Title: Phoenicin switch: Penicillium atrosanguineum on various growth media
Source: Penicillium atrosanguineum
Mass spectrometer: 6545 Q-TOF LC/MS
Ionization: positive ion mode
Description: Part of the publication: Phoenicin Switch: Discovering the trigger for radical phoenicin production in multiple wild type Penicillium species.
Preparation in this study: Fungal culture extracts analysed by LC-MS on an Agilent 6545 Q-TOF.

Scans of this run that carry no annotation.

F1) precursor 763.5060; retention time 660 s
101.070:999 763.517:297 102.091:205 60.044:85

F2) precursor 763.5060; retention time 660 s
101.070:999 60.043:140 102.091:131 59.060:47

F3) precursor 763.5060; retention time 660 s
101.070:999 60.044:384 59.059:216 102.091:40

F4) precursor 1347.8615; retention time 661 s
1347.878:999 685.430:166 686.427:28 685.482:14 1339.358:10 1342.034:9 1340.667:8

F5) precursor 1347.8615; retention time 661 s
1347.879:999 685.432:947 686.436:29

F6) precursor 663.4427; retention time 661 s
607.389:999 663.451:905 551.326:367 495.264:199 439.199:46 608.399:46 186.224:45

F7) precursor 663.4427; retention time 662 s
495.266:999 439.202:512 551.326:203 383.140:118 496.265:58 440.204:42 57.072:31 313.142:31

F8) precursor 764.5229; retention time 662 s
102.091:999 101.070:449 60.044:399 764.533:397

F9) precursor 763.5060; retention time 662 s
101.070:999 59.060:232 60.044:227

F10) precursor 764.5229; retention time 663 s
102.091:999 101.070:461 60.043:423 764.534:390

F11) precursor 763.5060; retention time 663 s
101.070:999 763.517:274 102.091:126 60.043:45

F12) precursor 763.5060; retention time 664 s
101.070:999 60.044:285 59.060:233 102.090:43

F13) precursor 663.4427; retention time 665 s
663.451:999 607.388:698 551.323:328 604.033:102 608.393:73 377.149:55 495.264:54 607.861:49 552.337:44 307.260:36 608.722:34 552.200:30 659.521:24

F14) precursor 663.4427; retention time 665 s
551.328:999 495.264:712 439.204:555 607.393:269 383.143:163 364.186:96 401.220:73 57.071:69 552.330:65 495.410:57 457.286:53 551.980:52 409.242:46 351.217:39

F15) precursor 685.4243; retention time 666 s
69.069:999 265.254:519 459.107:383

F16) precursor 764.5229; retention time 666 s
102.091:999 101.070:971 60.044:919 59.059:99

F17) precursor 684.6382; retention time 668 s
684.648:999 666.639:789 282.278:278 648.631:104 300.288:89 667.641:80 618.620:60 426.394:60 58.961:53 384.381:50 265.269:48 630.612:37 137.132:37 649.627:32

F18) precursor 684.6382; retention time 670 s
666.638:999 282.278:263 648.626:156 264.267:101 667.641:71 318.300:60 426.387:52 384.379:38 265.252:35 88.070:32

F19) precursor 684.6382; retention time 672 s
666.637:999 648.630:265 282.279:184 60.045:75 384.379:53 667.648:52 264.268:41

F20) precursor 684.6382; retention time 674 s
666.639:999 684.648:510 282.280:257 300.283:129 101.071:97 264.268:95 630.617:67 648.628:61 151.146:57 186.224:46 384.384:42 318.295:41 507.390:36

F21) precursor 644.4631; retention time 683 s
515.378:999 599.473:847 117.078:437 456.363:410 627.473:375 644.473:369 556.417:280 319.158:261 472.324:256 626.458:255 332.168:242 528.385:221 59.072:200 529.383:157

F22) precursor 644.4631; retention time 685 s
59.072:999 627.470:917 644.467:763 515.378:742 599.474:652 626.458:499 117.078:437 344.245:325 528.390:314 319.162:261 60.080:209 260.146:194 160.097:180 456.366:171

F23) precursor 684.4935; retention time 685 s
684.501:999 667.500:263 666.498:94 666.625:73 102.090:26 669.329:13 640.500:10 667.658:8

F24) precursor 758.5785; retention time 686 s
671.521:999 684.552:314 113.065:196 60.043:157 667.444:45

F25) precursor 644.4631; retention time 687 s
644.472:999 627.468:184 599.475:112 515.376:46 598.465:41 344.244:37 59.072:27 584.452:24 626.453:23 260.143:23 600.478:22 528.381:20 628.466:17 117.078:16

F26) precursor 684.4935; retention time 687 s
684.502:999 667.501:326 666.490:110 474.436:31 640.140:30 639.510:21 668.312:18 666.642:14 668.508:14

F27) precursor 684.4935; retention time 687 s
667.500:999 639.505:185 666.491:166 666.634:163 59.072:67 260.149:60 638.504:57 622.460:49 542.336:47 58.064:46 384.269:38 640.498:38 528.384:36 101.067:34

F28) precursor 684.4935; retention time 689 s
684.503:999 667.500:317 666.642:76 639.493:45 668.499:33 260.149:29 486.334:29 666.490:23 638.488:20 598.465:15 456.363:14 668.982:11 428.270:11 384.275:10

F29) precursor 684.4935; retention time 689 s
667.500:999 639.502:239 684.500:218 666.495:106 666.629:98 528.389:70 282.280:55 668.517:53 95.083:47 264.268:43 455.361:43 666.811:31 457.375:31 638.399:31

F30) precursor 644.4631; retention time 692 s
644.471:999 627.471:197 599.474:149 626.471:112 515.386:81 344.238:73 261.153:59 260.149:33 456.371:26 487.339:25 628.465:23 529.377:23 101.072:21 359.270:19

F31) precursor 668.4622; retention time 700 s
651.471:999 46.064:306 539.392:219 319.158:178 623.399:178 652.071:149 578.361:143 59.072:129 552.394:110 623.476:83

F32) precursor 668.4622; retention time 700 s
651.468:999 623.478:646 539.379:328 650.457:218 319.159:207 388.237:186 480.371:179 652.484:160 186.223:157 344.249:142 472.337:139 144.100:122 552.386:115 428.265:115

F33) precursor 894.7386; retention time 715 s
597.484:999 877.725:904 81.066:549 849.619:370 599.514:292 848.592:262 172.125:192 600.513:151 831.617:143 598.009:94

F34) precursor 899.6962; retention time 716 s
619.466:999 831.612:697 621.491:424 97.099:201 95.087:197 597.493:191 623.796:168 648.931:103 301.215:98 121.102:91 702.578:60

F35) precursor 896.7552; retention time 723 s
599.502:999 896.766:566 879.739:231 880.734:76 600.508:64 102.091:51 243.209:41 601.510:39 850.607:39 337.270:36 597.485:36 111.116:33 767.620:33 851.617:33

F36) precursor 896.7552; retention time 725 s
599.502:999 879.746:206 600.505:137 597.485:64 850.611:52 880.740:51 861.728:44 601.513:42 617.512:38 331.268:30

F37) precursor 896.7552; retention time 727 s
599.501:999 896.767:646 879.738:267 597.489:91 600.508:78 880.738:61 850.620:52 261.220:44 69.068:42 601.524:41 123.117:41 264.238:34 319.257:33

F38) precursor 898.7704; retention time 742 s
601.516:999 599.502:660 898.781:599 881.759:336 852.638:156 602.516:140 339.290:100 882.755:72 615.520:70 599.715:47 247.241:45 503.364:41 599.640:32

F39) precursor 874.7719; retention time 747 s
874.782:999 601.513:201 102.090:184 60.043:101 245.223:95 857.767:76 575.505:75 577.516:71 528.343:41 573.481:32 578.518:12

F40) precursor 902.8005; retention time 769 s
603.532:999 601.514:443 605.549:209 604.542:150 885.794:93 265.252:83 125.094:66 867.760:63 135.117:60 247.170:57 605.614:57 606.541:42 601.639:37 604.220:34

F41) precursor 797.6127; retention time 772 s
797.624:999 102.090:134 60.043:43 386.154:42 792.971:21 793.399:17 361.092:16

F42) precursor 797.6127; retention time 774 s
797.623:999 515.369:308 195.100:165 603.531:117 493.388:86 625.508:77 60.043:52 109.100:44 517.385:35 167.142:31 101.073:19 516.377:16 41.037:14 491.364:12

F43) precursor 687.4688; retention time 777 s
687.478:999 515.371:427 109.100:279 516.369:217 493.391:201 195.098:170 57.068:126 405.225:116 383.239:112 177.159:86 229.140:85 515.675:16

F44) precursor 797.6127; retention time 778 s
797.623:999 102.090:108 101.069:41 729.515:22 469.352:7

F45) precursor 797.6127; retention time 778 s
515.368:999 60.043:837 195.096:386 625.515:362 109.099:279 102.091:267 513.348:245 493.386:244 603.539:204 195.138:189 265.246:133 155.106:113 517.395:93 626.525:79

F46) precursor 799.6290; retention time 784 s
60.043:999 195.096:758 517.389:389 627.527:370 515.369:316 196.104:244 109.100:221 605.552:215 69.068:200 101.069:177 155.102:157 797.504:124 516.366:123 44.021:117

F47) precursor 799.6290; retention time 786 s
799.641:999 195.100:165 515.370:143 60.043:102 627.529:82 605.552:80 109.100:76 267.270:51 698.376:47 151.147:45 517.389:43 493.388:42 543.398:37 518.378:31

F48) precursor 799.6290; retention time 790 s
799.639:999 195.099:185 60.043:142 515.370:137 517.382:106 627.528:89 605.554:60 247.238:53 102.093:44 516.367:41 109.100:40 578.999:38 135.117:26 265.252:15

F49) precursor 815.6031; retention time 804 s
815.615:999 575.501:144 787.552:45 810.497:16

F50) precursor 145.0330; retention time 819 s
104.009:999 103.955:143 62.982:141 96.961:94 145.034:31 117.071:30

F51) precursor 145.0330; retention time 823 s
104.009:999 62.982:193 96.961:150 103.954:61

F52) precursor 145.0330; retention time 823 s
62.982:999 104.008:581 55.934:100 62.928:88 96.960:54

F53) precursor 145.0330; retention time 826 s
104.008:999 96.961:191 62.982:125 103.954:91 145.032:34

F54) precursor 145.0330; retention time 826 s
62.982:999 104.009:409 55.934:145 62.930:65 103.957:34

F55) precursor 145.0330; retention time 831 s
104.009:999 62.982:150 96.960:116 103.957:49

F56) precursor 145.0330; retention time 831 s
62.982:999 104.010:488 55.934:197 96.960:63 62.929:43 72.936:36

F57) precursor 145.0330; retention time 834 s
104.009:999 96.961:390 62.982:240 55.934:76 62.930:47 100.966:37

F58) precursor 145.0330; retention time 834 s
62.982:999 104.009:460 55.933:192 60.985:61 96.961:43 69.031:36 103.957:30

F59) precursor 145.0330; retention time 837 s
104.009:999 96.961:164 62.982:131

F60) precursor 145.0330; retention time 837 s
62.982:999 104.009:459 55.935:115
